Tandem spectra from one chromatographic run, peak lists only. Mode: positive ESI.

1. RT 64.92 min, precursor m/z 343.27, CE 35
325.3136 -> I=100
307.2626 -> I=11
334.1376 -> I=9
312.3784 -> I=6

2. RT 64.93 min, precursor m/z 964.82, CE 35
418.4436 -> I=100

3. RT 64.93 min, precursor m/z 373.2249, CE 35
355.2000 -> I=100
363.8217 -> I=20
282.2547 -> I=19
211.1606 -> I=11
267.0915 -> I=10
231.1877 -> I=10
283.0963 -> I=8
197.2023 -> I=7
203.0041 -> I=7
277.1151 -> I=7
264.9794 -> I=6
350.3332 -> I=5
310.0817 -> I=4

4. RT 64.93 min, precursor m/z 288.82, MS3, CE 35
271.0847 -> I=100
211.3154 -> I=27
253.1398 -> I=26
247.0844 -> I=17
194.9108 -> I=9
261.1859 -> I=8
189.1685 -> I=7
225.2539 -> I=6
135.2052 -> I=6
160.8900 -> I=5
258.2248 -> I=4

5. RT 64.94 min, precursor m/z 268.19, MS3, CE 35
212.0811 -> I=100
252.1822 -> I=7

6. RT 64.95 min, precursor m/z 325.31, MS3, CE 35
307.0267 -> I=100
307.6419 -> I=54
183.2448 -> I=26
279.3440 -> I=19
297.3436 -> I=17
282.5123 -> I=14
157.0373 -> I=11
153.0271 -> I=10
239.3669 -> I=10
247.2062 -> I=8
243.0367 -> I=8
213.1570 -> I=5
158.9483 -> I=5
181.0971 -> I=5
172.9868 -> I=5
169.0249 -> I=4

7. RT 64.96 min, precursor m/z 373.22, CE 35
355.1776 -> I=100
283.0550 -> I=16
211.1385 -> I=8
282.3025 -> I=7
313.1566 -> I=7
364.6995 -> I=6
337.3638 -> I=6
250.2418 -> I=4
307.0249 -> I=4
335.1687 -> I=3
342.1418 -> I=3
327.2098 -> I=3
316.1379 -> I=3

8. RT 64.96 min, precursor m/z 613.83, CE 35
577.4048 -> I=100
443.0363 -> I=61
181.0374 -> I=58
595.2466 -> I=48
311.7518 -> I=46
468.3678 -> I=40
607.6437 -> I=37
457.3201 -> I=36
499.4186 -> I=32
570.1702 -> I=19
596.2212 -> I=17
517.3962 -> I=12
490.0327 -> I=11

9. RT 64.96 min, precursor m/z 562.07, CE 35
542.3835 -> I=100
552.5406 -> I=98
290.6910 -> I=83
431.3397 -> I=81
400.1939 -> I=47
397.4060 -> I=46
351.1049 -> I=38
544.0058 -> I=32
508.1235 -> I=31
488.1586 -> I=25
445.0466 -> I=16
515.2230 -> I=14
311.3638 -> I=14
268.2231 -> I=13
422.1913 -> I=12
509.4835 -> I=11
545.0569 -> I=7

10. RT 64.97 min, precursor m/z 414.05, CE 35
324.1188 -> I=100
395.1768 -> I=73
396.3737 -> I=60
301.2257 -> I=22
378.1866 -> I=15
200.9269 -> I=15
215.9457 -> I=14
251.1356 -> I=14
373.1562 -> I=12
368.9078 -> I=10
327.1311 -> I=10
315.9390 -> I=10
377.4228 -> I=9
299.3588 -> I=9
222.2803 -> I=9
258.0479 -> I=8
280.8987 -> I=8
370.2430 -> I=8
397.3598 -> I=7
338.4059 -> I=7
354.7947 -> I=7
193.2249 -> I=7
339.8796 -> I=7
227.2046 -> I=6
255.0755 -> I=6
312.2477 -> I=6
285.0057 -> I=5
376.7416 -> I=5
283.2339 -> I=5
254.0753 -> I=5
253.0843 -> I=5
178.1600 -> I=5
311.3197 -> I=5
265.2714 -> I=4
294.0902 -> I=4
349.3477 -> I=4

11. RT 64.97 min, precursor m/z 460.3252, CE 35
442.3647 -> I=100
424.2587 -> I=26
385.0390 -> I=15
397.0197 -> I=13
439.4488 -> I=6
434.0379 -> I=5

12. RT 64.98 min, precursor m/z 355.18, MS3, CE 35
234.7607 -> I=100
337.2623 -> I=44

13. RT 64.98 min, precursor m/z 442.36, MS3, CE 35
424.4045 -> I=100
406.5406 -> I=22
394.4065 -> I=12
306.8549 -> I=9
388.5030 -> I=4
233.3768 -> I=3

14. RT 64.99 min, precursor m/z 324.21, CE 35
268.1520 -> I=100

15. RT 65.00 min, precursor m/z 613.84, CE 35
604.8897 -> I=100
487.5255 -> I=85
486.3874 -> I=80
434.1888 -> I=77
398.3480 -> I=75
568.1112 -> I=72
594.3714 -> I=55
377.7483 -> I=52
419.4255 -> I=52
596.0258 -> I=52
354.3220 -> I=49
531.3094 -> I=40
439.1677 -> I=37
570.4225 -> I=27
425.2902 -> I=27
495.5181 -> I=22
437.4125 -> I=14
452.3024 -> I=13

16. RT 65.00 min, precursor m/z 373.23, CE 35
355.3123 -> I=100
198.9488 -> I=14
283.0678 -> I=9
208.7999 -> I=8
257.1047 -> I=7
313.0288 -> I=5
261.2983 -> I=4
331.2232 -> I=4
232.9715 -> I=3

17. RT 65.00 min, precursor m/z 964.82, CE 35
949.7421 -> I=100
886.1928 -> I=54
937.6419 -> I=46
851.1998 -> I=43
928.0924 -> I=6
601.3564 -> I=5

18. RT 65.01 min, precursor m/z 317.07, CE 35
302.1710 -> I=100
285.1415 -> I=25
299.2457 -> I=13
261.2122 -> I=7
175.0810 -> I=4
164.8028 -> I=4
138.9316 -> I=4
185.1528 -> I=3
226.9488 -> I=3

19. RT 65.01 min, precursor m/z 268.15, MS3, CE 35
212.1109 -> I=100
252.1760 -> I=7

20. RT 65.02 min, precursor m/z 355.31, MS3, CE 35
299.0406 -> I=100
194.9782 -> I=80
281.2412 -> I=80
271.4393 -> I=66
327.0288 -> I=57
266.9806 -> I=46
213.2640 -> I=30
312.7969 -> I=21
285.5201 -> I=21
337.5900 -> I=18
250.8940 -> I=14

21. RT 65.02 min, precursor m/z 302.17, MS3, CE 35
274.2044 -> I=100
285.1033 -> I=34
273.1850 -> I=18
228.1858 -> I=17
256.0558 -> I=17
284.3593 -> I=13
152.9991 -> I=10
246.1413 -> I=10
229.2593 -> I=10
257.0998 -> I=9
275.1442 -> I=8
260.1584 -> I=8
286.0555 -> I=5
231.2179 -> I=3

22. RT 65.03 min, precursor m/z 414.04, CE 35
324.0668 -> I=100
395.3042 -> I=58
396.1463 -> I=53
325.2159 -> I=20
326.8785 -> I=9
366.9604 -> I=9
301.1131 -> I=8
271.0126 -> I=7
294.1799 -> I=7
255.1005 -> I=6
313.3295 -> I=6
367.9283 -> I=6
359.8952 -> I=5
299.0248 -> I=5
377.4248 -> I=5
353.3971 -> I=5
257.2502 -> I=5
215.1175 -> I=5
243.1485 -> I=5
311.2403 -> I=4
251.2715 -> I=4
291.2931 -> I=4
354.3545 -> I=4
339.0413 -> I=4
272.0678 -> I=3
286.1501 -> I=3

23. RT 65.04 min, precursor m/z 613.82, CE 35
451.3686 -> I=100
595.2643 -> I=77
481.3403 -> I=70
272.0374 -> I=64
554.0410 -> I=54
595.8865 -> I=47
552.8093 -> I=46
443.3915 -> I=42
295.9905 -> I=41
441.2177 -> I=40
438.4170 -> I=39
290.9861 -> I=37
469.0641 -> I=29
493.3312 -> I=29
521.9968 -> I=28
405.1752 -> I=27
564.7228 -> I=27
399.1452 -> I=26
450.4417 -> I=25
478.2806 -> I=24
408.4422 -> I=20
597.2039 -> I=20
482.6895 -> I=17
563.2962 -> I=17
433.2863 -> I=14
327.3333 -> I=13
539.3323 -> I=13
341.4091 -> I=12
414.4832 -> I=11
567.3148 -> I=11
467.8792 -> I=11
234.9367 -> I=10
571.1263 -> I=10
373.2761 -> I=9
487.2039 -> I=8
446.9842 -> I=7

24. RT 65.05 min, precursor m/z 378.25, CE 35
360.6546 -> I=100
288.1330 -> I=41
369.4075 -> I=40
359.7224 -> I=39
311.0095 -> I=27
309.3225 -> I=26
277.2879 -> I=18
343.0312 -> I=18
161.0624 -> I=15
336.3896 -> I=14
260.0556 -> I=11
177.0879 -> I=10
144.9367 -> I=8
289.1028 -> I=6
125.0867 -> I=5
361.2622 -> I=4
328.8144 -> I=4

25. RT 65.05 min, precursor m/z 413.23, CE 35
395.2552 -> I=100
311.2035 -> I=40
323.3661 -> I=33
367.6938 -> I=15
404.0732 -> I=14
257.0459 -> I=12
325.1985 -> I=12
327.1581 -> I=9
251.1105 -> I=9
369.4515 -> I=8
301.2266 -> I=7
339.3633 -> I=6
197.0478 -> I=5
296.0215 -> I=5
220.1641 -> I=4
268.2217 -> I=4

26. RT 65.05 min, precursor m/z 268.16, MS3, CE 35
212.0409 -> I=100
252.2462 -> I=7

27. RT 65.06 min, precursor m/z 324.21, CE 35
268.2083 -> I=100

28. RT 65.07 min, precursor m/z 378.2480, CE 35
342.3636 -> I=100
361.1649 -> I=78
282.2754 -> I=62
318.0991 -> I=50
268.7504 -> I=48
360.3120 -> I=40
226.0418 -> I=39
334.0437 -> I=31
272.7922 -> I=31
183.0175 -> I=30
207.2649 -> I=15
309.3342 -> I=14
187.1972 -> I=14
217.0410 -> I=13
297.2160 -> I=12
328.9350 -> I=10
122.8886 -> I=9
181.1974 -> I=9
332.1320 -> I=9
252.2406 -> I=7
138.9774 -> I=7
224.0418 -> I=7
343.0142 -> I=6

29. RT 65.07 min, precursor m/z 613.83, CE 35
595.3467 -> I=100
570.1244 -> I=82
576.3779 -> I=68
353.2767 -> I=56
493.3221 -> I=48
410.9238 -> I=43
481.2666 -> I=41
285.1419 -> I=29
553.1559 -> I=22
578.2086 -> I=21
567.2969 -> I=20
495.4719 -> I=18
596.0550 -> I=18
547.6827 -> I=17

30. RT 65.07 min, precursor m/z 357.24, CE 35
339.2597 -> I=100
267.2895 -> I=8
133.0351 -> I=7
324.1479 -> I=6
235.2473 -> I=4
254.7138 -> I=4
266.1267 -> I=4

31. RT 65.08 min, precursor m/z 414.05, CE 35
324.0840 -> I=100
396.3966 -> I=50
255.2527 -> I=17
395.3526 -> I=17
368.2005 -> I=12
311.3505 -> I=11
241.0794 -> I=11
354.1964 -> I=10
299.2084 -> I=10
325.2226 -> I=10
235.2742 -> I=9
257.0416 -> I=8
296.9760 -> I=8
294.0906 -> I=8
268.2023 -> I=7
211.2470 -> I=6
371.3754 -> I=6
248.9684 -> I=6
229.9843 -> I=6
341.3728 -> I=5
370.2253 -> I=5
326.9807 -> I=5
189.0809 -> I=5
124.9897 -> I=5
242.9221 -> I=5
279.3281 -> I=4
269.0938 -> I=4
270.9777 -> I=4
310.2561 -> I=4
305.8788 -> I=4
258.2938 -> I=4
285.0063 -> I=3

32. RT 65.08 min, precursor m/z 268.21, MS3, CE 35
212.0611 -> I=100

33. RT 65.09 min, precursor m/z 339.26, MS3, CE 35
321.2483 -> I=100
295.3987 -> I=23
303.2274 -> I=13
293.4467 -> I=13
215.1602 -> I=10
163.1366 -> I=8
221.1283 -> I=8
297.2148 -> I=6
309.9735 -> I=5
172.8558 -> I=5
129.1574 -> I=5
279.1708 -> I=5
241.0804 -> I=4
203.0577 -> I=3
212.9324 -> I=3
310.9677 -> I=3

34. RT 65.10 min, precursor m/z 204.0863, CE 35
167.9312 -> I=100
113.9130 -> I=72
185.9888 -> I=38
138.0156 -> I=33
125.9533 -> I=27
156.0046 -> I=25
95.8698 -> I=17
150.0214 -> I=13
143.9126 -> I=13
161.9479 -> I=3

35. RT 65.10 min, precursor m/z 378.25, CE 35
360.0216 -> I=100
342.3191 -> I=35
361.0636 -> I=23
347.9930 -> I=23
226.1635 -> I=18
187.1466 -> I=12
163.0230 -> I=11
155.0752 -> I=10
228.1008 -> I=10
244.1906 -> I=10
289.0600 -> I=9
347.0729 -> I=9
136.0034 -> I=9
317.1800 -> I=8
113.0708 -> I=8
169.1974 -> I=7
320.2094 -> I=7
247.2772 -> I=6
331.8221 -> I=6
192.8478 -> I=6
317.8621 -> I=6
285.2654 -> I=5
328.6790 -> I=5
270.1204 -> I=5
309.3009 -> I=5
165.0511 -> I=5
343.1041 -> I=4
288.1883 -> I=4
233.9353 -> I=4
294.1799 -> I=4
325.1765 -> I=3
204.9717 -> I=3
141.1699 -> I=3
246.1477 -> I=3

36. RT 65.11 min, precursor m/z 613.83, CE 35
595.5075 -> I=100
596.6166 -> I=95
432.8666 -> I=83
407.2900 -> I=43
473.2208 -> I=40
484.4731 -> I=28
578.5767 -> I=23
384.0667 -> I=22
451.3497 -> I=22
570.2456 -> I=17
235.1356 -> I=16
453.3693 -> I=15
420.3941 -> I=13
494.1555 -> I=12
576.3184 -> I=12
518.0162 -> I=10
490.4904 -> I=10
516.0150 -> I=10
372.3588 -> I=8
550.6974 -> I=7

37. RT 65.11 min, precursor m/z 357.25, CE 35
339.3885 -> I=100
321.2748 -> I=9
327.3350 -> I=5
293.1118 -> I=4
266.8294 -> I=3

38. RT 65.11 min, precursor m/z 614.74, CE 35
613.1734 -> I=100
579.1929 -> I=56
451.8683 -> I=56
597.5337 -> I=56
529.6156 -> I=15

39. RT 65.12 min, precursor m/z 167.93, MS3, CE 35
150.0584 -> I=100
125.9613 -> I=54
109.9563 -> I=52
137.8787 -> I=25
124.9041 -> I=7

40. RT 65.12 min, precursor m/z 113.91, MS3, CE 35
96.0224 -> I=100

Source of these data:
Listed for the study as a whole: food metagenome, blank sample
Acquired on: LTQ-FT (Thermo Fisher Scientific)
Run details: food: Honey; organism: food metagenome
Study: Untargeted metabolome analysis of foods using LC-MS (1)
